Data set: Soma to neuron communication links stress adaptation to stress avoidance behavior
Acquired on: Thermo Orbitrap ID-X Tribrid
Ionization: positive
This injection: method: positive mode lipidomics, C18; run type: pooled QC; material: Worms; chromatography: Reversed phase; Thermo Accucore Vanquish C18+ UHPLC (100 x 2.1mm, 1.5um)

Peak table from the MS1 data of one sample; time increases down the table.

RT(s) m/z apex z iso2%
1008 1492.1673 8.1e5 1 38
1008 706.5746 5.3e5 1 -
1008 1488.1717 4.8e5 1 58
1008 782.6494 4.2e5 1 -
1008 662.5717 3.5e5 1 -
1008 878.6637 3.0e5 - -
1008 845.7187 2.2e5 1 -
1008 732.5225 1.5e5 - -
1009 754.5717 1.5e6 1 -
1009 548.5037 5.8e5 1 -
1009 833.7106 4.1e5 1 -
1009 875.7323 2.9e5 - -
1009 1462.1570 2.6e5 - -
1009 733.5504 2.1e5 - -
1009 1486.1547 2.1e5 - -
1009 786.6357 1.9e5 1 -
1009 777.6487 1.8e5 - -
1009 591.5709 1.7e5 - -
1011 874.7003 2.8e5 1 -
1011 817.6281 2.4e5 - -
1011 716.5819 1.9e5 1 -
1011 652.5510 1.7e5 1 -
1011 869.6757 1.7e5 1 -
1012 839.6606 7.7e5 1 15
1014 798.6008 3.9e5 1 -
1015 674.5717 1.1e6 1 -
1015 745.6215 5.1e5 1 -
1017 650.5719 1.7e6 1 10
1017 436.3420 1.7e6 - -
1017 854.6659 5.8e5 1 25
1017 678.6034 3.4e5 - -
1017 748.5850 3.2e5 1 -
1017 678.5666 3.1e5 1 -
1017 655.5273 3.0e5 1 -
1017 877.7450 2.9e5 - -
1017 464.2853 2.8e5 - -
1017 884.6734 2.3e5 1 -
1017 706.5978 2.0e5 - -
1017 772.6663 1.5e5 - -
1018 306.1911 2.9e5 - -
1020 624.5926 8.1e5 1 -
1020 824.6163 6.2e5 1 -
1020 1131.9717 5.7e5 - -
1020 392.2279 3.3e5 - -
1020 606.5820 2.9e5 - -
1020 866.6632 2.4e5 - -
1021 643.5272 1.0e6 1 -
1021 666.6033 7.3e5 1 -
1021 780.5877 4.1e5 1 -
1021 339.2892 3.4e5 - -
1021 598.5405 2.7e5 - -
1021 659.4839 1.8e5 - -
1021 329.1570 1.5e5 - -
1023 728.5823 1.3e6 1 -
1023 612.5561 1.2e6 1 -
1023 746.6082 1.1e6 - -
1023 775.6319 5.7e5 1 -
1023 788.6529 4.4e5 1 -
1023 450.4306 4.1e5 - -
1023 742.5982 3.9e5 1 -
1023 617.5114 3.5e5 1 -
1023 800.6166 2.2e5 1 -
1024 756.6133 5.3e5 - -
1024 582.5819 2.4e5 - -
1024 640.5517 2.1e5 - -
1026 656.6189 3.2e5 - -
1026 294.1911 1.9e5 - -
1027 662.5719 1.4e6 1 -
1027 316.2118 2.2e5 - -
1027 522.3271 2.0e5 - -
1027 603.5338 1.8e5 - -
1027 770.6063 1.7e5 - -
1027 318.2275 1.5e5 - -
1029 318.1911 5.7e5 - -
1029 364.2330 5.1e5 - -
1029 346.2224 4.9e5 1 -
1029 350.2173 4.4e5 - -
1029 408.2591 4.3e5 - -
1029 420.2592 4.2e5 - -
1029 352.2330 3.7e5 - -
1029 796.5822 2.9e5 1 -
1029 886.6895 1.5e5 - -
1030 725.3967 9.6e5 1 -
1030 681.6862 4.4e5 - -
1030 652.5528 3.2e5 - -
1030 1488.1725 2.6e5 - -
1030 796.6652 2.5e5 - -
1030 462.2697 2.0e5 - -
1030 332.2432 1.5e5 - -
1032 842.6628 1.2e6 1 16
1032 576.5714 1.2e6 1 -
1032 789.6841 8.6e5 1 15
1032 804.6476 7.8e5 1 19
1032 725.7127 7.1e5 1 -
1032 812.6162 6.7e5 1 -
1032 1368.1750 6.0e5 1 55
1032 627.6122 5.6e5 - -
1032 766.5717 4.1e5 1 -
1032 616.5642 3.8e5 - -
1032 344.2068 2.0e5 - -
1032 1398.1873 1.9e5 - -
1034 711.6971 1.6e6 1 -
1034 783.6817 1.4e6 1 -
1034 682.6452 1.2e6 1 -
1034 768.6707 9.5e5 1 -
1034 812.7335 8.6e5 1 -
1034 1270.1600 5.4e5 1 50
1034 664.5875 4.3e5 - -
1034 826.7494 3.8e5 - -
1034 697.6823 2.2e5 - -
1035 686.5927 8.8e5 1 -
1035 676.5871 7.3e5 1 -
1035 651.5559 4.0e5 - -
1035 714.6241 3.7e5 1 -
1037 819.6948 4.4e5 1 -
1037 669.5666 3.5e5 1 -
1037 691.5483 2.3e5 - -
1038 846.7023 5.0e5 - -
1038 824.6167 2.8e5 - -
1038 772.6206 2.0e5 - -
1040 823.6662 4.0e5 - -
1040 666.5669 3.3e5 1 -
1040 678.6000 2.6e5 - -
1040 650.6084 1.6e5 - -
1041 719.6160 1.6e6 1 11
1041 784.7389 1.4e6 1 -
1041 638.5719 9.9e5 1 -
1041 753.6712 6.4e5 1 -
1041 798.7545 4.3e5 1 -
1041 782.7232 4.3e5 - -
1041 525.5606 3.8e5 - -
1041 489.5393 2.9e5 - -
1041 834.7101 2.8e5 1 -
1041 756.7080 2.7e5 - -
1041 770.7225 2.6e5 - -
1043 796.6654 1.4e6 1 16
1043 836.6581 9.7e5 1 20
1043 859.7343 9.0e5 1 -
1043 770.6056 4.4e5 1 -
1043 692.5821 2.1e5 - -
1043 818.6297 1.8e5 - -
1044 770.6291 1.1e6 1 -
1044 783.6244 3.7e5 - -
1044 892.6786 1.9e5 - -
1046 539.5398 9.2e5 - -
1046 626.5719 7.4e5 1 -
1046 804.6478 4.8e5 - -
1046 646.5768 4.5e5 - -
1046 732.6135 1.9e5 - -
1046 654.6033 1.5e5 - -
1047 704.5824 3.7e5 1 -
1047 853.6762 3.2e5 1 -
1047 631.5272 1.5e5 - -
1049 413.2661 6.7e5 - -
1049 654.5667 2.7e5 1 -
1050 846.7024 1.7e6 1 -
1050 638.5719 1.2e6 1 -
1050 762.6007 4.3e5 1 -
1050 643.5272 3.9e5 1 -
1050 759.6374 3.8e5 1 -
1050 868.6808 3.1e5 1 -
1050 666.6037 1.8e5 - -
1053 769.5868 8.9e5 1 -
1053 772.6212 6.8e5 1 -
1053 687.5962 2.4e5 - -
1053 714.6246 2.2e5 - -
1053 669.5662 2.0e5 - -
1053 768.6132 2.0e5 - -
1055 620.5975 8.2e5 1 -
1055 666.5668 6.4e5 1 -
1055 718.5980 5.0e5 1 -
1055 660.5904 3.8e5 - -
1055 603.5347 1.9e5 - -
1056 768.5876 7.0e5 - -
1056 832.2405 6.1e5 - -
1056 664.5875 3.9e5 1 -
1056 694.5983 3.5e5 1 -
1056 730.5981 3.1e5 1 -
1056 758.6288 1.8e5 - -
1058 800.6608 1.2e6 1 -
1058 830.6633 1.1e6 1 15
1058 841.6873 3.6e5 - -
1059 596.5976 1.1e6 1 -
1059 692.6169 2.4e5 1 -
1061 670.6344 1.6e6 - -
1061 769.6662 7.5e5 - -
1061 798.7180 6.7e5 - -
1061 816.7035 5.1e5 1 -
1061 733.5947 4.6e5 1 -
1061 784.6232 3.6e5 1 -
1061 708.6134 3.3e5 - -
1061 798.6821 2.9e5 - -
1061 681.5857 2.5e5 - -
1062 626.6081 7.0e5 1 -
1062 850.6736 3.6e5 - -
1062 810.5982 2.6e5 1 -
1062 780.5876 2.1e5 - -
1062 784.7023 1.9e5 - -
1064 826.6318 5.1e5 1 -
1065 666.6506 1.7e6 1 -
